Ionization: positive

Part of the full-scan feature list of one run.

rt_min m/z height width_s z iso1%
16.58 643.591 2.7e1 3 - -
16.58 250.186 1.5e1 3 - -
16.59 614.536 4.5e1 2 - -
16.59 644.611 4.1e1 7 - -
16.59 603.565 3.7e1 7 - -
16.59 570.606 3.1e1 8 - -
16.59 627.561 2.4e1 4 - -
16.59 709.673 2.3e1 4 - -
16.59 692.708 2.2e1 4 - -
16.59 429.323 2.0e1 8 - -
16.59 184.988 1.7e1 4 - -
16.59 484.484 1.3e1 5 - -
16.59 470.474 1.2e1 4 - -
16.60 616.582 5.0e1 13 - -
16.60 567.569 3.2e1 8 - -
16.60 626.551 2.2e1 5 - -
16.60 557.465 2.0e1 5 - -
16.60 679.484 2.0e1 4 - -
16.60 170.100 1.4e1 5 - -
16.60 626.210 1.2e1 5 - -
16.61 633.615 3.5e1 7 - -
16.61 651.664 3.0e1 11 - -
16.61 537.524 2.7e1 4 - -
16.61 399.315 2.7e1 6 - -
16.61 698.651 2.6e1 7 - -
16.61 665.447 2.3e1 2 - -
16.61 705.521 2.1e1 3 - -
16.61 569.594 1.9e1 4 - -
16.61 527.546 1.2e1 8 - -
16.62 648.643 4.5e1 3 - -
16.62 590.557 4.4e1 4 - -
16.62 545.478 2.1e1 5 - -
16.62 571.484 1.9e1 5 - -
16.62 454.392 1.3e1 3 - -
16.63 637.622 4.1e1 3 - -
16.63 661.643 3.9e1 5 - -
16.63 656.611 3.6e1 13 - -
16.63 401.287 3.5e1 12 - -
16.63 617.578 3.3e1 9 - -
16.63 657.602 2.8e1 6 - -
16.63 677.652 2.8e1 5 - -
16.63 103.959 2.5e1 11 - -
16.63 496.484 2.4e1 8 - -
16.63 145.960 8.4e0 4 - -
16.63 182.196 4.2e1 7 - -
16.63 672.635 3.8e1 6 - -
16.63 445.319 3.2e1 17 1 25
16.63 642.591 3.0e1 4 - -
16.63 485.388 2.5e1 6 - -
16.63 508.495 2.1e1 5 - -
16.63 515.432 2.1e1 6 - -
16.63 397.320 1.9e1 4 - -
16.63 726.712 1.8e1 8 - -
16.63 555.566 1.7e1 7 - -
16.63 291.261 1.0e1 7 - -
16.64 604.579 4.7e1 3 - -
16.64 565.542 3.2e1 4 - -
16.64 546.517 2.6e1 4 - -
16.64 558.503 1.8e1 3 - -
16.64 543.459 1.8e1 4 - -
16.64 494.469 1.8e1 5 - -
16.64 129.989 1.4e1 3 - -
16.64 764.704 1.2e1 4 - -
16.65 146.985 4.1e1 22 - -
16.65 623.635 3.5e1 4 - -
16.65 522.503 3.3e1 10 - -
16.65 512.521 2.7e1 3 - -
16.65 556.584 1.9e1 6 - -
16.65 757.650 1.2e1 6 - -
16.66 624.645 5.1e1 5 - -
16.66 586.531 2.1e1 4 - -
16.66 112.090 1.6e1 6 - -
16.66 497.478 1.6e1 7 - -
16.66 705.713 1.4e1 5 - -
16.66 542.561 1.4e1 5 - -
16.67 595.590 3.9e1 4 - -
16.67 261.147 3.5e1 4 - -
16.67 599.520 1.9e1 4 - -
16.67 113.135 1.6e1 3 - -
16.67 366.322 1.0e1 3 - -
16.68 338.342 4.2e1 6 - -
16.68 690.669 3.2e1 3 - -
16.68 508.484 2.9e1 7 - -
16.68 643.594 2.3e1 3 - -
16.68 571.475 2.2e1 5 - -
16.68 273.171 2.0e1 20 - -
16.68 102.091 1.7e1 5 - -
16.68 112.086 1.6e1 8 - -
16.68 124.087 1.1e1 4 - -
16.68 605.583 4.6e1 10 - -
16.68 385.301 3.1e1 8 - -
16.68 313.235 3.1e1 8 - -
16.68 559.505 1.9e1 9 - -
16.68 639.554 1.4e1 4 - -
16.68 500.524 1.2e1 3 - -
16.69 708.682 3.3e1 4 - -
16.69 619.592 3.3e1 4 - -
16.69 553.554 3.3e1 6 - -
16.69 569.580 2.9e1 8 - -
16.69 498.501 1.2e1 4 - -
16.69 139.988 1.0e1 4 - -
16.70 649.631 3.3e1 3 - -
16.70 539.525 3.0e1 8 - -
16.70 136.023 1.7e1 15 - -
16.70 184.991 1.5e1 10 - -
16.71 182.194 4.3e1 9 - -
16.71 357.263 4.1e1 9 - -
16.71 645.605 3.7e1 12 - -
16.71 614.561 3.2e1 5 - -
16.71 587.523 3.2e1 5 - -
16.71 443.331 2.4e1 9 - -
16.71 569.478 1.2e1 4 - -
16.72 646.620 4.9e1 7 - -
16.72 554.561 4.5e1 7 1 49
16.72 550.534 4.5e1 10 - -
16.72 621.609 4.3e1 7 - -
16.72 579.560 4.1e1 4 - -
16.72 565.548 3.9e1 4 - -
16.72 575.517 2.6e1 6 - -
16.72 443.341 2.5e1 10 - -
16.72 541.563 2.0e1 7 - -
16.72 250.183 1.2e1 5 - -
16.73 676.662 4.5e1 5 - -
16.73 406.330 3.3e1 7 - -
16.73 629.570 2.4e1 6 - -
16.73 546.502 1.9e1 3 - -
16.73 511.503 1.6e1 4 - -
16.74 568.582 4.6e1 4 - -
16.74 588.553 3.6e1 7 - -
16.74 663.482 3.1e1 4 - -
16.74 570.595 3.1e1 8 - -
16.74 487.367 2.9e1 4 - -
16.74 688.680 2.8e1 4 - -
16.74 587.538 2.5e1 3 - -
16.74 558.496 2.4e1 4 - -
16.74 643.608 2.3e1 5 - -
16.74 512.413 1.7e1 5 - -
16.74 100.509 1.0e1 7 - -
16.74 453.411 9.1e0 3 - -
16.74 562.530 4.4e1 3 - -
16.74 679.679 2.8e1 6 - -
16.74 563.525 2.7e1 8 - -
16.74 730.703 2.1e1 5 - -
16.75 633.606 4.1e1 6 - -
16.75 673.642 2.5e1 8 - -
16.75 764.534 1.9e1 5 - -
16.75 731.710 1.7e1 3 - -
16.75 491.427 1.5e1 4 - -
16.76 588.542 4.2e1 9 - -
16.76 603.554 3.8e1 8 - -
16.76 406.336 3.8e1 10 - -
16.76 512.522 3.3e1 6 - -
16.76 579.572 3.1e1 4 - -
16.76 102.089 2.4e1 4 - -
16.76 532.489 2.0e1 4 - -
16.76 170.097 1.4e1 7 - -
16.77 644.605 4.5e1 6 - -
16.77 536.520 4.4e1 21 - -
16.77 567.566 3.1e1 4 - -
16.77 657.606 3.0e1 6 - -
16.77 627.560 2.8e1 5 - -
16.77 583.605 2.6e1 9 - -
16.77 523.500 2.3e1 8 - -
16.77 533.492 2.2e1 4 - -
16.77 765.555 1.5e1 5 - -
16.77 105.957 1.1e1 16 - -
16.78 658.623 4.1e1 9 - -
16.78 635.623 3.9e1 12 - -
16.78 575.528 3.5e1 4 - -
16.78 631.590 3.5e1 8 - -
16.78 670.627 3.1e1 4 - -
16.78 702.681 3.0e1 14 - -
16.78 612.544 2.6e1 7 - -
16.78 396.327 1.0e1 4 - -
16.79 690.683 3.4e1 5 - -
16.79 526.533 3.1e1 11 - -
16.79 560.522 2.6e1 5 - -
16.79 597.525 2.0e1 3 - -
16.79 129.990 1.9e1 17 - -
16.79 566.558 5.0e1 6 - -
16.79 623.632 3.8e1 8 - -
16.79 663.662 3.1e1 8 - -
16.79 651.651 2.8e1 4 - -
16.79 553.545 2.6e1 6 - -
16.79 685.628 2.5e1 4 - -
16.79 547.503 2.5e1 6 - -
16.79 572.509 2.2e1 3 - -
16.79 149.936 1.1e1 6 - -
16.80 630.593 5.0e1 14 - -
16.80 581.584 4.4e1 20 - -
16.80 535.497 2.7e1 6 - -
16.80 669.604 2.2e1 6 - -
16.80 341.272 2.2e1 7 - -
16.80 112.091 1.8e1 4 - -
16.80 507.461 1.5e1 4 - -
16.80 143.965 1.5e1 7 - -
16.80 733.537 1.5e1 5 - -
16.80 518.474 1.4e1 4 - -
16.81 621.610 4.7e1 12 - -
16.81 589.541 3.1e1 5 - -
16.81 553.545 2.6e1 6 - -
16.81 487.373 2.6e1 4 - -
16.81 112.020 1.1e1 5 - -
16.82 357.268 4.2e1 4 - -
16.82 392.297 3.4e1 5 - -
16.82 583.593 3.3e1 5 - -
16.82 603.565 3.2e1 5 - -
16.82 510.506 2.7e1 11 - -
16.82 279.163 1.5e1 4 - -
16.83 663.481 2.9e1 7 - -
16.83 599.530 2.7e1 11 - -
16.83 641.568 2.7e1 3 - -
16.83 546.492 2.2e1 5 - -
16.83 498.490 2.0e1 4 - -
16.83 506.468 1.9e1 10 - -
16.83 778.542 1.3e1 4 - -
16.83 610.190 9.1e0 5 - -
16.84 609.608 4.4e1 26 - -
16.84 656.602 2.9e1 5 - -
16.84 685.446 1.7e1 4 - -
16.84 265.964 1.6e1 4 - -
16.84 702.534 1.5e1 5 - -
16.85 593.585 5.1e1 6 - -
16.85 692.692 4.5e1 8 - -
16.85 641.586 3.6e1 17 - -
16.85 563.535 3.4e1 7 - -
16.85 615.552 3.3e1 13 - -
16.85 534.498 3.2e1 11 - -
16.85 553.556 2.9e1 4 - -
16.85 520.481 2.4e1 4 - -
16.85 556.579 2.1e1 10 - -
16.85 611.543 2.0e1 6 - -
16.85 570.602 2.0e1 5 - -
16.85 484.377 1.8e1 5 - -
16.85 777.553 1.7e1 5 - -
16.85 568.575 4.7e1 8 - -
16.85 694.687 3.9e1 6 - -
16.85 708.511 2.2e1 9 - -
16.85 693.685 2.2e1 5 - -
16.85 507.474 2.1e1 7 - -
16.85 529.416 1.7e1 5 - -
16.85 358.274 1.6e1 6 - -
16.85 463.392 1.1e1 4 - -
16.86 647.603 4.6e1 4 - -
16.86 706.700 3.5e1 5 - -
16.86 687.659 2.7e1 4 - -
16.86 537.513 2.5e1 4 - -
16.86 545.472 2.2e1 5 - -
16.86 489.346 2.1e1 10 - -
16.87 522.500 3.8e1 7 - -
16.87 562.540 3.8e1 6 - -
16.87 642.604 3.7e1 10 - -
16.87 526.528 3.4e1 7 - -
16.87 523.495 1.9e1 4 - -
16.87 124.090 1.8e1 14 - -
16.87 355.281 1.6e1 5 - -
16.87 777.540 1.5e1 6 - -
16.87 625.546 1.5e1 3 - -
16.87 493.444 1.1e1 2 - -
16.88 595.598 4.1e1 15 - -
16.88 102.131 3.1e1 15 - -
16.88 480.431 1.9e1 5 - -
16.88 533.359 1.1e1 4 - -
16.89 617.584 3.9e1 15 - -
16.89 657.614 2.5e1 5 - -
16.89 399.307 2.5e1 8 - -
16.89 585.515 2.5e1 7 - -
16.89 539.534 2.4e1 2 - -
16.89 505.448 1.5e1 6 - -
16.89 331.213 1.5e1 4 - -
16.90 604.579 5.2e1 6 - -
16.90 589.549 4.3e1 2 - -
16.90 635.634 4.1e1 4 - -
16.90 577.550 3.6e1 7 - -
16.90 643.593 3.5e1 11 - -
16.90 614.575 2.3e1 5 - -
16.90 649.631 4.1e1 9 - -
16.90 313.240 3.0e1 8 - -
16.90 685.626 2.7e1 4 - -
16.90 543.456 1.7e1 10 - -
16.90 452.393 1.7e1 5 - -
16.90 513.423 9.1e0 6 - -
16.91 638.653 4.2e1 5 - -
16.91 676.677 4.2e1 5 - -
16.91 631.588 4.0e1 9 - -
16.91 547.496 2.7e1 7 - -
16.91 651.676 2.5e1 4 - -
16.91 526.432 2.3e1 9 - -
16.91 639.560 2.2e1 9 - -
16.91 585.617 1.5e1 5 - -
16.92 688.666 4.0e1 14 - -
16.92 623.622 4.0e1 6 - -
16.92 653.671 2.2e1 3 - -
16.92 273.166 2.1e1 11 - -
16.92 265.972 1.5e1 6 - -
16.92 449.367 1.1e1 5 - -
16.93 637.647 4.2e1 5 - -
16.93 657.604 3.9e1 4 - -
16.93 357.265 3.5e1 7 - -
16.93 385.299 3.2e1 6 - -
16.93 680.642 2.8e1 5 - -
16.93 738.702 2.4e1 4 - -
16.93 327.258 1.4e1 5 - -
16.94 630.594 5.2e1 6 - -
16.94 674.651 4.7e1 4 - -
16.94 610.631 4.3e1 7 1 47
16.94 567.566 3.7e1 4 - -
16.94 573.508 2.5e1 9 - -
16.94 521.485 2.5e1 11 - -
16.94 525.526 2.3e1 12 - -
16.94 511.497 1.9e1 7 - -
16.94 584.628 1.2e1 3 - -
16.95 554.567 4.8e1 5 - -
16.95 182.193 4.7e1 15 - -
16.95 552.556 4.7e1 5 - -
16.95 656.604 3.8e1 7 - -
16.95 643.584 3.3e1 3 - -
16.95 628.564 3.3e1 4 - -
16.95 670.621 3.2e1 5 - -
16.95 561.507 3.1e1 7 - -
16.95 671.617 2.7e1 5 - -
16.95 627.575 2.7e1 3 - -
16.96 609.615 4.1e1 6 - -
16.96 445.312 3.2e1 5 - -
16.96 496.476 2.8e1 3 - -
16.96 549.525 2.5e1 6 - -
16.96 676.664 4.1e1 5 - -
16.96 393.297 3.8e1 2 - -
16.96 718.684 3.4e1 5 - -
16.96 657.609 2.8e1 5 - -
16.96 533.485 2.7e1 8 - -
16.96 751.520 2.3e1 7 - -
16.96 136.025 1.6e1 11 - -
16.96 215.125 1.5e1 4 - -
16.97 593.578 4.4e1 7 - -
16.97 562.541 4.1e1 5 - -
16.97 623.631 3.9e1 4 - -
16.97 659.624 2.4e1 3 - -
16.97 519.468 1.7e1 5 - -
16.98 644.615 4.6e1 5 - -
16.98 957.563 4.1e1 4 1 71
16.98 730.703 2.4e1 5 - -
16.99 579.557 4.0e1 5 - -
17.00 226.186 3.8e1 3 - -
17.00 487.373 3.2e1 4 - -
17.00 392.313 2.4e1 5 - -
17.00 597.502 1.9e1 6 - -
17.01 697.664 4.1e1 3 - -
17.01 193.162 4.0e1 3 - -
17.01 698.657 3.8e1 9 - -
17.01 694.681 2.8e1 6 - -
17.01 555.443 1.6e1 4 - -
17.01 559.488 2.6e1 7 - -
17.01 103.961 2.1e1 13 - -
17.01 341.266 2.0e1 8 - -
17.01 505.453 1.8e1 5 - -
17.02 649.655 3.2e1 5 - -
17.02 393.305 2.8e1 4 - -
17.02 702.519 1.6e1 7 - -
17.02 394.331 1.5e1 2 - -
17.03 429.317 3.1e1 4 - -
17.03 526.541 2.5e1 5 - -
17.03 528.545 1.8e1 3 - -
17.03 701.690 1.7e1 5 - -
17.03 744.745 1.6e1 5 - -
17.03 756.727 1.1e1 3 - -
17.04 699.633 2.6e1 4 - -
17.04 639.669 2.3e1 4 - -
17.04 441.332 2.2e1 4 - -
17.04 555.580 2.0e1 4 - -
17.04 459.338 1.6e1 6 - -
17.04 394.331 1.5e1 2 - -
17.04 561.410 1.4e1 2 - -
17.05 692.701 3.8e1 2 - -
17.05 534.500 3.3e1 7 - -
17.05 399.313 2.7e1 6 - -
17.05 544.486 2.2e1 3 - -
17.05 749.535 1.4e1 4 - -
17.06 579.566 5.1e1 7 - -
17.06 581.583 5.0e1 4 - -
17.06 631.596 4.9e1 7 - -
17.06 445.318 4.0e1 4 - -
17.06 545.477 2.6e1 7 - -
17.06 677.476 2.5e1 5 - -
17.06 928.578 2.3e1 4 - -
17.06 358.271 1.3e1 6 - -
17.07 686.656 4.8e1 8 - -
17.07 536.524 4.8e1 11 - -
17.07 182.195 4.6e1 12 - -
17.07 933.536 4.4e1 7 1 58
17.07 670.637 4.2e1 4 - -
17.07 512.517 3.9e1 19 - -
17.07 487.373 3.6e1 4 - -
17.07 556.458 2.3e1 6 - -
17.07 265.965 1.9e1 5 - -
17.07 331.207 1.3e1 4 - -
17.07 628.579 4.7e1 7 - -
17.07 706.684 4.1e1 6 - -
17.07 627.563 3.3e1 7 - -
17.07 558.492 2.1e1 6 - -
